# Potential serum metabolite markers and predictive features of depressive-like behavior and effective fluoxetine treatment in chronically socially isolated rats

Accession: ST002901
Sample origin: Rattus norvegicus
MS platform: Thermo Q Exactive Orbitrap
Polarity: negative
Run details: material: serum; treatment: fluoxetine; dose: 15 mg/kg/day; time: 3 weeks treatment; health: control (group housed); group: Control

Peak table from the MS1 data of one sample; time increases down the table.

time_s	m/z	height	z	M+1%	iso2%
23	83.026	9.1e4	-	-	-
23	137.026	8.5e3	-	-	-
23	134.898	8.2e3	-	-	-
26	90.028	1.3e5	-	-	-
37	162.843	9.0e3	-	-	-
41	61.990	1.1e4	-	-	-
44	89.028	2.6e4	-	-	-
48	421.225	1.2e5	-	-	-
51	365.236	5.1e5	-	-	-
51	281.140	2.0e5	-	-	-
51	121.011	1.2e5	-	-	-
51	141.017	6.8e4	-	-	-
54	397.226	5.5e5	-	-	-
54	96.960	3.8e4	-	-	-
58	162.983	5.9e5	-	-	-
58	110.977	4.1e5	-	-	-
58	355.080	2.4e5	-	-	-
58	377.200	2.3e5	-	-	-
58	183.103	2.3e5	-	-	-
58	79.957	2.2e5	-	-	-
58	251.129	1.1e5	-	-	-
58	118.006	3.1e4	-	-	-
61	201.057	6.6e5	-	-	-
61	153.057	5.9e5	-	-	-
61	87.009	4.7e5	-	-	-
61	158.083	4.5e5	-	-	-
61	121.031	4.0e5	-	-	-
61	499.293	3.8e5	-	-	-
61	145.052	3.7e5	-	-	-
61	86.000	3.4e5	-	-	-
61	231.932	2.9e5	-	-	-
61	134.866	2.7e5	-	-	-
61	255.160	2.3e5	-	-	-
61	185.083	2.3e5	-	-	-
61	477.323	2.1e5	-	-	-
61	109.067	1.8e5	-	-	-
61	257.176	1.8e5	-	-	-
61	179.072	1.8e5	-	-	-
61	237.113	1.8e5	-	-	-
61	167.072	1.7e5	-	-	-
